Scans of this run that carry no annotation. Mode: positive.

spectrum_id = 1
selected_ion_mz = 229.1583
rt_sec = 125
       m/z        I %
    69.075          5
    70.072         35
    72.089          6
    84.089          6
    84.966          4
    86.102         82
   110.076          5
   116.076        100
   182.942          4
END

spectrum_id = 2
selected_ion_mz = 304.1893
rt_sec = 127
       m/z        I %
    72.087         19
    74.066         31
    84.086         21
    86.102         57
   100.081        100
   101.078         18
   102.095         19
   127.092         15
   129.107         16
   132.105         39
   145.102         74
   146.086         20
   173.094         15
   187.147         18
   203.143         16
   233.155         25
   245.898         16
   263.908         45
END

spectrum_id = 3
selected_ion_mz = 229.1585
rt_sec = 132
       m/z        I %
    69.074          5
    70.071         47
    72.087         41
    83.063          3
    84.088         14
    86.102         78
   107.054          4
   110.077          6
   113.113          4
   116.076        100
   117.078          8
   123.048          4
   132.106          7
   141.106          5
   163.083          3
   174.988          6
   185.973          3
   200.952          4
END

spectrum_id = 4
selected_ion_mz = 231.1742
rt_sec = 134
       m/z        I %
    69.077          9
    70.072         27
    71.075          3
    72.087        100
    73.090          3
    84.086         11
    86.102         58
   107.057          3
   110.078          3
   116.075         69
   117.078          4
   120.084          2
   132.108          9
   141.100          2
   216.945          3
END

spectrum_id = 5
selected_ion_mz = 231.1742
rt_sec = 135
       m/z        I %
    69.076          5
    70.072         35
    71.075          3
    72.087        100
    73.089          4
    84.087         10
    86.102         74
    87.107          4
   110.075          4
   113.115          3
   116.076         89
   117.080          5
   120.082          4
   130.092          5
   132.107         12
   136.081          3
   141.107          5
   147.117          2
END

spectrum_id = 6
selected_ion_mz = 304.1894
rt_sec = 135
       m/z        I %
    74.067         24
    84.087         16
    86.102         30
   100.081        100
   101.077         17
   110.070         19
   129.107         15
   130.091         14
   132.107         40
   145.102         75
   146.087         29
   156.080         13
   169.139         15
   187.148         16
   215.144         11
   233.156         12
   245.131         15
   263.908         20
END

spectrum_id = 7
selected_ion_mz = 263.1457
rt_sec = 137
       m/z        I %
    69.076         12
    84.086         21
    86.102        100
   104.058         12
   110.075         21
   115.060         12
   120.086         19
   130.067         14
   132.085         20
   133.038         23
   142.069         13
   144.085         24
   159.097         42
   170.063         67
   171.067         14
   188.075         23
   234.957         29
   244.938         13
END

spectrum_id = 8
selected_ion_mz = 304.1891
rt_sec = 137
       m/z        I %
    74.066         23
    84.086         17
    86.102         28
   100.081        100
   101.079         12
   110.075         25
   120.086         12
   129.108          8
   132.106         24
   136.080          9
   137.111         14
   145.102         51
   146.085         22
   156.081         10
   173.097          8
   245.129          9
   263.907         13
   264.213          9
END

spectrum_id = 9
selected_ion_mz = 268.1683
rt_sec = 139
       m/z        I %
    70.071         11
    84.050          7
    84.085         25
    86.101         15
   103.059         18
   105.049          6
   107.055         10
   110.075         21
   120.085        100
   121.088         12
   129.106         15
   130.092         22
   136.078         10
   137.065         19
   147.117         11
   157.102          7
   183.153          9
   258.148          7
END

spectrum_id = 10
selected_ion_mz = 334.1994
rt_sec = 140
       m/z        I %
    74.067         17
    84.051         19
    86.102         27
   102.060         48
   112.081         16
   130.091        100
   131.093          9
   132.106         28
   155.084         11
   157.101         18
   173.096         31
   175.111         31
   187.149         10
   197.132         13
   203.107          9
   215.142          8
   233.155         16
   243.136          8
END

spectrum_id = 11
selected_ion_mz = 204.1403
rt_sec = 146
       m/z        I %
    84.087         36
    86.102         16
    95.054          6
   103.058         38
   118.069         14
   120.085        100
   121.088          9
   130.072          5
   130.091         16
   142.067          6
   143.079         13
   144.081          8
   146.065         19
   147.116          6
   156.983          5
   158.996          5
   174.990         17
   184.973          5
END

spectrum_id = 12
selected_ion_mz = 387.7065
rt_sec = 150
       m/z        I %
    70.072         19
    84.087         16
    86.102         44
   102.060         18
   129.108         25
   130.091         25
   132.107         25
   141.071         30
   147.117         38
   157.102         16
   159.082         41
   173.097         18
   184.075         18
   187.075         36
   201.127         27
   202.084         16
   244.170        100
   331.201         34
END

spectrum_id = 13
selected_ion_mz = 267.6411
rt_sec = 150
       m/z        I %
    70.072          9
    84.086          9
    86.101          9
   103.060         21
   107.054          6
   110.077         15
   116.076          6
   120.086        100
   121.087          8
   129.107          9
   136.079         14
   146.064          7
   147.117          6
   156.081          9
   158.098          7
   162.059          9
   175.123         30
   255.150          7
END

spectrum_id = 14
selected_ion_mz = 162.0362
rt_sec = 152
       m/z        I %
    89.044         40
    90.042          3
   104.053          3
   105.049          5
   106.070          5
   107.054         13
   116.054        100
   117.060         18
   128.026          4
   132.050          2
   133.057         10
   134.065         32
   135.069          3
   137.032          3
   143.041          7
   144.049         71
   145.054          5
   146.063          7
END

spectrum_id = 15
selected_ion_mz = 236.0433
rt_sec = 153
       m/z        I %
    91.059          5
   110.073          5
   116.054          6
   120.086          8
   134.064         11
   144.050         14
   146.063          6
   162.060        100
   163.061          7
   164.076         13
   192.038          5
   200.005          6
   202.020         10
   210.047         11
   218.016          9
   220.031         13
   228.059          6
   233.987          5
END

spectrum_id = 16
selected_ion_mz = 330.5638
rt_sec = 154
       m/z        I %
   134.065          4
   144.049          5
   162.060        100
   163.063          9
   192.038          4
   202.021          8
   208.064         13
   210.049          7
   220.032         10
   228.058          5
   238.042         13
   246.011          8
   254.037          6
   256.053         12
   264.021         19
   282.032         39
   283.035          4
   300.043          7
END

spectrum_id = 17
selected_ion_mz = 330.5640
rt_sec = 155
       m/z        I %
   144.049          5
   162.060        100
   163.063          9
   192.038          4
   202.022          7
   208.064         13
   210.048          7
   220.032         10
   228.059          5
   236.027          4
   238.043         13
   246.011          8
   254.037          7
   256.053         12
   264.021         20
   282.032         38
   283.035          4
   300.042          6
END

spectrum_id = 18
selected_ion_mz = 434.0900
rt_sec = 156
       m/z        I %
   162.060         76
   163.063          9
   190.053          7
   208.064         32
   209.068          4
   220.031          2
   230.046        100
   231.049          6
   236.043          2
   238.042          4
   246.011          8
   256.052          4
   264.021         22
   265.025          3
   282.032         44
   283.035          6
   300.042          7
END

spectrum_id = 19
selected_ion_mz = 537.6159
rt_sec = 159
       m/z        I %
   162.060        100
   163.063         13
   190.054         27
   191.055          3
   208.065         83
   209.068         11
   236.043          7
   246.011          9
   264.021         23
   265.025          3
   282.032         55
   283.035          7
   300.041          7
   453.063         78
   454.067         20
   455.068          4
   471.074         24
   472.076          6
END

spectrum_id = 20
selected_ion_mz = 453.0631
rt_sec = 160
       m/z        I %
    86.101         11
   120.087          9
   129.108          8
   162.060         31
   202.023          8
   208.065         11
   220.032         12
   238.042         12
   244.170          8
   245.189         13
   246.011         18
   256.051         20
   264.022         54
   273.025          7
   282.032        100
   283.035         12
   300.043         15
   453.062         12
END

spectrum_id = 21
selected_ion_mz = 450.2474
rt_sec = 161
       m/z        I %
    72.088         20
    86.102         64
   110.077         16
   120.086         18
   136.080         15
   147.119         16
   162.060         57
   171.155         23
   203.107         30
   208.065         20
   230.080         27
   231.102         20
   244.169         32
   245.189         70
   246.011         15
   264.021         54
   282.032        100
   329.148         18
END

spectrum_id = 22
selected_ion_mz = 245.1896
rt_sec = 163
       m/z        I %
    69.077          8
    84.087          6
    86.102        100
   116.055          5
   120.086          4
   130.092          5
   134.065          5
   144.049          9
   162.060         56
   174.028          4
   192.037          8
   202.023          7
   210.049         10
   218.015          4
   220.032          9
   228.059          8
   236.027          7
   238.043         12
END

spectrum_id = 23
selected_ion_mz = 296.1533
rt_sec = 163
       m/z        I %
    70.072         14
    86.102         10
   107.053         12
   110.076         16
   120.086        100
   121.089         13
   129.107         10
   136.080         22
   162.059         14
   175.123         33
   177.106         15
   191.123         14
   206.122         12
   208.061         12
   234.038         10
   237.125         10
   252.048         22
   272.175         22
END

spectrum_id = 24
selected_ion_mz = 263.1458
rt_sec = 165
       m/z        I %
    61.018         10
    70.072          9
    84.086         20
    86.102         29
    91.061         16
   103.060         18
   104.058         35
   110.075         44
   120.086        100
   129.108         10
   130.091         11
   136.080         14
   141.107         25
   162.060         12
   169.137         12
   170.065         35
   238.043         13
   256.054          9
END

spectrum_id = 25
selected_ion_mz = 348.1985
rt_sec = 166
       m/z        I %
    72.087         69
    84.086         16
    86.102         65
   104.058         14
   110.076         26
   120.087         41
   129.107         16
   136.081         18
   147.117         12
   150.063         49
   156.082         17
   159.095         13
   162.060         17
   171.154        100
   199.149         14
   249.129         17
   300.016         15
   328.011         15
END

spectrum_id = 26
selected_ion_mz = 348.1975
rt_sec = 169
       m/z        I %
    72.086         47
    84.087         33
    86.102        100
   104.060         22
   110.076         42
   120.086         44
   128.111         22
   130.091         34
   136.080         75
   147.118         35
   150.062         26
   162.059         21
   171.154         46
   173.133         90
   201.127         21
   202.111         24
   300.015         24
   328.011         24
END

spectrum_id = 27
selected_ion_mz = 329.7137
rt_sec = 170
       m/z        I %
    72.087         41
    84.087         35
    86.102         71
   110.076         24
   116.076         32
   120.086        100
   128.112         27
   129.108         45
   130.092         31
   136.081         30
   143.123         18
   147.118         32
   173.096         29
   173.133         69
   185.169         21
   187.148         17
   215.145         32
   243.138         27
END

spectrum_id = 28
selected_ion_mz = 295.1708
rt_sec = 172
       m/z        I %
    70.072         21
    72.087          6
    84.051         20
    84.087         46
    86.103         30
    91.059         15
   102.061          9
   107.054          7
   110.076         12
   119.054         13
   120.086         20
   129.107         89
   130.092         11
   136.081        100
   138.096          9
   162.056          9
   183.117         19
   229.159         27
END

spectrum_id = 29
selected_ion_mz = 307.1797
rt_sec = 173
       m/z        I %
    70.072        100
    84.086         45
    86.103         65
   110.077         83
   112.092         92
   120.087         38
   129.106         32
   130.092         40
   137.064         54
   141.107         27
   147.118         31
   156.081         42
   162.059         21
   175.125         21
   201.127         20
   203.038         46
   221.050         47
   307.177         25
END

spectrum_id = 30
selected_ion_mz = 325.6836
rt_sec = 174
       m/z        I %
    70.073         11
    84.049          6
    84.086         14
    86.102         28
   103.061         10
   110.077         25
   116.075          7
   120.086        100
   129.107         20
   130.070         11
   130.092         21
   136.080         33
   147.119         13
   156.083         12
   162.059          9
   235.111          8
   257.164         10
   258.147          9
END

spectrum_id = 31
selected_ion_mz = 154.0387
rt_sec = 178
       m/z        I %
   117.065          6
   128.054        100
   129.051         25
   130.069          7
   145.057         10
   146.066         89
   147.070          5
END

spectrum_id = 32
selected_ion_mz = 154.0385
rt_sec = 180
       m/z        I %
    91.061          4
   102.053          5
   110.076          5
   117.062          6
   128.054        100
   129.030          3
   129.051         17
   130.071          7
   132.049          6
   144.049          4
   145.056         10
   146.064         61
END

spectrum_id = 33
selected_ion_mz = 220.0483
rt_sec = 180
       m/z        I %
    84.086          5
   107.053          7
   110.077          7
   120.087         12
   128.055         35
   130.070         25
   132.050         12
   146.064        100
   147.068         12
   162.060          9
   174.027          5
   184.013         10
   192.039          5
   202.021         42
   203.027          7
   204.037          9
   205.020          5
   217.993          5
END

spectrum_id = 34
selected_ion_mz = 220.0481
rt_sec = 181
       m/z        I %
   107.054         14
   110.076          8
   116.056          5
   118.070         14
   128.054         37
   129.055          6
   130.068         19
   132.048          5
   144.049         11
   146.065        100
   147.068         11
   162.058         28
   184.011         17
   186.028         12
   200.006          7
   202.021         44
   203.028          7
   218.012          5
END

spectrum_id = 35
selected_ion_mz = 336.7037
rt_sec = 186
       m/z        I %
    70.072         13
    84.087         17
    86.102         24
   110.076         18
   120.085         66
   123.049         60
   127.092         29
   129.106         44
   137.064         12
   141.108         13
   149.064         35
   156.107         15
   163.081         26
   175.080        100
   176.083         14
   193.088         13
   201.127         36
   229.158         52
END

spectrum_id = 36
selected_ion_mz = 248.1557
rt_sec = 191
       m/z        I %
    84.086         19
    91.060         11
   103.060          5
   104.066          6
   107.055         11
   112.117         22
   113.076         12
   119.054          7
   120.061         10
   129.144          6
   131.054         11
   155.122         65
   156.125          6
   179.090          9
   182.078          7
   210.072         17
   225.095        100
   226.097         13
END

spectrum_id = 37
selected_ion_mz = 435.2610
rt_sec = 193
       m/z        I %
    70.072         26
    72.087         19
    84.087         23
    86.102         83
   120.086         18
   129.108         38
   130.091         21
   147.117         23
   185.169         99
   199.111         87
   204.138         68
   215.142         29
   227.106        100
   301.153         28
   318.181         48
   329.184         38
   340.191         21
   431.265         27
END

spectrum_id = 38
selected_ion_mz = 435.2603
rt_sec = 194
       m/z        I %
    70.071         34
    72.087         25
    84.087         28
    86.102        100
   120.086         27
   129.107         47
   130.091         21
   147.117         24
   185.169         86
   199.112         84
   204.138         55
   215.143         29
   227.106         83
   301.152         27
   318.179         41
   329.184         26
   340.188         19
   431.263         22
END

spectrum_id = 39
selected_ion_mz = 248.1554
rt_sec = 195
       m/z        I %
    84.087         24
    91.060         23
   107.053         20
   110.076         15
   112.117         30
   113.075         17
   119.054         13
   120.062         12
   155.122         66
   187.009         14
   197.100         14
   205.021         25
   209.041         28
   210.070         14
   223.031         63
   225.094        100
   226.098         16
   241.041         31
END

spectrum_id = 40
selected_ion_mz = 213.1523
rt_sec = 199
       m/z        I %
    77.045          3
    79.061         19
    81.076          4
    83.054          5
    84.965          4
    91.061          9
    93.075         25
    97.070          4
   105.050          5
   105.075          4
   107.090         18
   133.107         16
   135.122        100
   136.124          5
   139.083          4
   149.137          5
   151.115          4
   153.130          4
END

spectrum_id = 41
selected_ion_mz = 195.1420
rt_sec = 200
       m/z        I %
    79.061         22
    83.051          5
    91.060          9
    93.075         38
    95.091          6
    97.070          6
   105.048          9
   105.075         20
   107.055          7
   107.090         28
   129.057          5
   133.109         22
   134.109          5
   135.049          8
   135.121        100
   136.126          7
   147.067         15
   174.987          5
END

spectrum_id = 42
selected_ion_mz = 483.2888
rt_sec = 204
       m/z        I %
    70.072         25
    86.102         66
   110.075         32
   120.086         51
   129.106         23
   136.081        100
   143.123         26
   147.119         33
   165.059         37
   185.097         55
   187.149         27
   197.132         38
   213.090         37
   294.185         32
   296.128         40
   314.135         23
   442.306         27
   481.262         67
END

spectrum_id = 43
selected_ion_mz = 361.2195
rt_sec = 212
       m/z        I %
    84.050         24
    86.101         61
   110.076        100
   120.086         38
   136.082         11
   141.107         11
   149.065         25
   166.067         36
   178.138         19
   197.131         22
   209.084         17
   215.144         15
   223.159         12
   229.158         37
   234.129         17
   235.125         13
   251.154         31
   289.163         17
END

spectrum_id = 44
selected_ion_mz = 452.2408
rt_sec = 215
       m/z        I %
    70.071          3
    86.102         16
   100.081         37
   110.075          4
   120.086         11
   136.081          3
   146.086        100
   147.089          6
   156.071          7
   166.090          3
   169.137          4
   180.106          5
   213.163          5
   239.180          5
   241.158          4
   259.169         15
   260.172          3
   279.175          3
END

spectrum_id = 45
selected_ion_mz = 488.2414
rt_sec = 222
       m/z        I %
    86.102         11
   108.049          7
   110.076          3
   120.086         11
   122.065         12
   126.060          9
   136.080          4
   138.060         22
   145.066          3
   148.045          3
   166.054        100
   166.091          3
   167.058         10
   170.121          9
   295.168         14
   296.172          3
   341.171          3
   488.242         27
END

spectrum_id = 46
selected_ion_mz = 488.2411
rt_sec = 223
       m/z        I %
    86.102         14
   108.050         10
   110.076          4
   120.086         15
   122.065         15
   126.060         12
   136.080          3
   138.059         22
   148.043          5
   159.096          6
   166.054        100
   166.091          4
   167.057         11
   170.122         10
   199.185          4
   243.136          5
   295.168         12
   488.241         25
END

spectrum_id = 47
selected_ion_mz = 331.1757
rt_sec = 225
       m/z        I %
    86.103          4
   105.075          3
   110.078          3
   120.085          4
   130.070          3
   137.100          2
   141.106          2
   147.120          2
   201.113          2
   202.117          2
   241.199          3
   243.091          2
   251.182          3
   259.155         98
   260.159         11
   269.192          3
   287.202          4
   331.175        100
END

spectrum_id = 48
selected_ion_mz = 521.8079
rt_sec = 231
       m/z        I %
    70.072         17
    86.102         55
   110.077         15
   116.076         21
   120.086         64
   129.107         22
   136.080         22
   143.123         22
   159.095         16
   171.117         19
   199.185         16
   211.148         14
   218.106        100
   228.091         16
   229.157         30
   263.144         19
   313.179         16
   331.191         29
END

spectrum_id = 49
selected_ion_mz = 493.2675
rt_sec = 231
       m/z        I %
    70.072         14
    86.103         52
   110.076         31
   120.086        100
   132.107         14
   136.081         30
   143.123         19
   145.065         64
   159.096         23
   187.111         22
   188.096         20
   200.143         16
   201.128         27
   205.137         39
   215.107         20
   215.145         15
   235.112         24
   263.141         14
END

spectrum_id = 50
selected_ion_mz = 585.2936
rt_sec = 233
       m/z        I %
    86.102          8
   116.075          6
   120.086         12
   122.065          7
   126.059          5
   138.059         10
   166.054        100
   167.058          9
   199.184          4
   229.125          4
   229.158          4
   251.145          5
   295.169         21
   342.204          5
   412.256          4
   541.268          9
   542.270          4
   585.295         39
END

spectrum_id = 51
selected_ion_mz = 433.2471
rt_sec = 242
       m/z        I %
    70.071         24
    84.084         13
    86.102         41
   110.075         28
   120.085        100
   129.107         65
   130.070         36
   136.081         17
   141.106         27
   159.097         47
   175.092         23
   235.113         83
   263.143         65
   264.144         13
   361.187         75
   362.192         20
   378.099         28
   420.147         21
END

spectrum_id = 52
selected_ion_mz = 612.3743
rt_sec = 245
       m/z        I %
    86.102         46
   143.123         24
   157.138        100
   171.118         29
   185.133         55
   199.113         17
   204.138         16
   227.106         38
   229.158         18
   242.154         81
   270.184         35
   318.179         29
   327.243         27
   340.192         22
   355.237         21
   393.242         16
   431.265         19
   454.306         17
END

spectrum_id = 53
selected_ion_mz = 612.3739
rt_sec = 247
       m/z        I %
    86.103         16
   120.086         23
   157.139         31
   171.117         17
   185.133         23
   229.159         32
   242.153         25
   270.183         16
   343.167         14
   344.174         15
   359.163         28
   360.168         16
   466.236        100
   467.243         79
   468.247         60
   536.264         20
   591.319         31
   592.322         18
END

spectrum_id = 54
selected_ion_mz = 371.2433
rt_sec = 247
       m/z        I %
    85.035          8
    86.103          8
    95.090          7
   105.075          6
   110.076          6
   119.091          6
   120.088         11
   133.104          9
   137.065          6
   145.107          8
   149.071          6
   165.133          6
   170.063          7
   221.116          5
   305.066          7
   323.091          5
   369.227         65
   371.242        100
END

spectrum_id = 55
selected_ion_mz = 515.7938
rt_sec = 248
       m/z        I %
    70.071         13
    86.103         30
   120.086        100
   129.108         12
   143.122         30
   147.119         18
   159.094         12
   171.116         13
   180.107         17
   183.153         19
   229.158         29
   244.170         74
   245.172         15
   268.170         11
   276.136         11
   437.302         16
   454.304         12
   513.280         22
END

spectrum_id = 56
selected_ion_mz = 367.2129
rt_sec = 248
       m/z        I %
    86.102         12
    93.075          6
   110.076         11
   116.078          7
   119.054          6
   119.090          6
   120.083         11
   130.070          8
   131.090          6
   143.089          6
   147.122          9
   151.081          8
   157.103          7
   159.095          6
   222.112          6
   351.214          9
   365.195         12
   367.212        100
END

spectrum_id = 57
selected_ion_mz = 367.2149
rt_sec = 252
       m/z        I %
    86.100          9
   107.089          5
   110.076          9
   120.086         10
   124.082         14
   130.065          5
   133.107          7
   136.079          5
   137.062          5
   145.105          4
   217.133          5
   267.111          7
   277.106          7
   298.105          5
   305.171          5
   351.101          5
   365.197         16
   367.213        100
END

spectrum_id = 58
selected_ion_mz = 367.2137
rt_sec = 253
       m/z        I %
    81.076          5
    86.101          7
    91.060          6
    93.076          6
   119.090          6
   120.085         15
   124.081          7
   125.089          5
   145.106          5
   146.063         11
   151.078          5
   167.076          5
   171.119          5
   206.121          6
   267.115          5
   351.215          8
   365.192         17
   367.213        100
END

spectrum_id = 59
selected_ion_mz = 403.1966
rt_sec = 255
       m/z        I %
   120.085          7
   129.107          3
   130.070          3
   147.123          3
   198.097          3
   216.102          3
   226.093          4
   273.137          4
   273.168         11
   274.175          3
   331.176        100
   332.178         18
   333.178          4
   345.195         13
   357.162          5
   401.201          3
   401.288          5
   403.197         87
END

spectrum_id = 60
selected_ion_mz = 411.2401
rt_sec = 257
       m/z        I %
    81.077         10
    86.102          7
   145.031         11
   147.048          8
   156.085          7
   177.060         22
   201.094         10
   349.243         12
   353.257          7
   369.068         22
   387.074         22
   388.077          8
   391.208          8
   393.228         31
   395.243         12
   409.222         48
   409.263         12
   411.237        100
END

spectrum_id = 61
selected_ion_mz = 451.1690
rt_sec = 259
       m/z        I %
    84.086          7
   110.076         15
   120.086         11
   147.121          5
   156.081         23
   288.200          7
   327.056          6
   369.067         99
   370.070         26
   371.068          6
   376.207          7
   387.077        100
   388.082         26
   389.083          7
   435.291         11
   437.298          7
   448.223          8
   449.219          9
END

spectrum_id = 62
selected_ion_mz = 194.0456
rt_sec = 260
       m/z        I %
    91.059         12
    97.971         14
   105.044          7
   107.055         23
   131.055         14
   135.043         13
   146.028          8
   147.049         11
   150.038         13
   155.030          8
   157.048          7
   159.043         14
   160.996          7
   164.035        100
   171.042         12
   173.040         31
   179.004         16
   182.047         14
END

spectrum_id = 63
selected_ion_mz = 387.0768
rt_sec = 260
       m/z        I %
    70.074          4
   145.107          4
   157.105          4
   159.120          5
   173.138          4
   228.051        100
   229.053         11
   230.051          4
   256.046          8
   281.034          5
   317.197         17
   325.016          4
   339.034          5
   367.029          9
   369.066         14
   385.040         18
   385.182          8
   387.076         11
END

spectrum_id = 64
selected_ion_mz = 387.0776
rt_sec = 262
       m/z        I %
   120.086         25
   121.107         12
   127.040          8
   157.106          9
   166.091          9
   187.152          9
   203.080          8
   228.050        100
   229.055         22
   299.124          9
   317.196         15
   331.086          9
   353.283         11
   385.042         11
   385.180         14
   385.214         12
   385.293         10
   387.076          8
END

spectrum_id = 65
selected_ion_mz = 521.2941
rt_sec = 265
       m/z        I %
    84.087          3
    86.102          7
   110.075          3
   120.087          9
   136.083          3
   180.105          5
   197.135          3
   215.146          3
   344.172          3
   378.155          3
   449.275         48
   450.276         13
   451.283          3
   518.322          3
   519.263          3
   519.298          7
   519.332          7
   521.294        100
END

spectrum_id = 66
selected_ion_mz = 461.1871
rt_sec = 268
       m/z        I %
   120.087          9
   136.066          8
   137.065         18
   228.051         13
   286.184         11
   304.196         25
   314.103         10
   323.094          9
   323.132          8
   328.107          7
   336.111          9
   364.140         12
   372.154         10
   372.651         27
   373.151         15
   384.150         10
   393.162          8
   461.187        100
END

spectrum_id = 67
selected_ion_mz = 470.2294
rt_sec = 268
       m/z        I %
    86.102          7
   110.076         12
   120.085          8
   136.079          5
   156.082         20
   165.070          5
   180.106          5
   247.088          6
   259.108          4
   261.126         27
   345.148        100
   346.149         28
   347.155          4
   349.169          5
   351.185         10
   367.181         12
   369.199          8
   468.306         15
END

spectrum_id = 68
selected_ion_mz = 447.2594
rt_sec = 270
       m/z        I %
   110.076          6
   124.081         23
   134.032          7
   136.065          4
   140.112         18
   150.063          3
   156.082          3
   223.138          4
   253.194          7
   287.164          4
   293.215          4
   351.185          4
   369.196          4
   375.237         92
   376.242         18
   377.244          4
   445.265          4
   447.260        100
END

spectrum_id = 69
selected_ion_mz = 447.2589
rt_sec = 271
       m/z        I %
    88.028          3
    95.091          2
   110.076          4
   124.081         13
   134.031          4
   137.064          3
   140.112         12
   156.081          3
   223.139          3
   253.194          6
   293.214          3
   351.184          3
   375.239        100
   376.241         20
   377.243          2
   447.259         94
END

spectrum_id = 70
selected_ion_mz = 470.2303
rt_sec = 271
       m/z        I %
   110.075          6
   156.081         13
   177.057          3
   180.106          5
   229.077          3
   261.127          6
   303.052         21
   304.057          5
   333.178          3
   345.147        100
   346.152         25
   347.157          5
   349.169          3
   351.189          5
   367.180          5
   369.201          4
   422.300          4
   468.311         14
END

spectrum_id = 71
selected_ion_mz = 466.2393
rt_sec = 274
       m/z        I %
    86.103         18
   110.076          8
   112.081         20
   120.085         12
   124.117         12
   160.082         15
   169.136         21
   172.120          7
   181.138         44
   182.140          6
   209.133          8
   225.164        100
   226.167         16
   253.158         17
   273.167         17
   279.173         17
   303.054          7
   345.147         15
END

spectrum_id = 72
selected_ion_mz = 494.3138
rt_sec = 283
       m/z        I %
   134.066         18
   136.081         16
   157.070         16
   165.059         17
   180.107         18
   204.070         30
   245.156         42
   258.189         35
   287.168         55
   304.193         20
   312.198        100
   313.184         39
   330.210         60
   349.171         21
   376.215         29
   419.261         20
   491.284         36
   492.288         19
END

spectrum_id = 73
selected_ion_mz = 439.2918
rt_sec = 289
       m/z        I %
    85.034         17
   103.081         25
   123.049         31
   131.075        100
   137.064         40
   145.105          6
   249.188         12
   250.149          5
   277.183         31
   278.188         10
   295.195          5
   308.070          8
   351.089          8
   379.213          9
   419.248          5
   422.161          5
   437.262          6
   439.291         14
END

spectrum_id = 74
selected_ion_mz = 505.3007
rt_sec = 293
       m/z        I %
   213.168          1
   355.268         11
   356.271          3
   373.277          3
   433.279         62
   434.282         18
   435.287          2
   503.298          3
   503.335          4
   505.300        100
END

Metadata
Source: Mus musculus
Instrument: impact
Treatment: Trypanosoma cruzi infection (CL+Luc)
Extract: 50% methanol
Latitude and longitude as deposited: 32.84 N, 117.26 W
Infection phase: post
Method: LC-MS C18 positive ESI, maXis Impact
Time: day 64 post-infection
Material: feces
Health: Chagas disease (infected)
Repository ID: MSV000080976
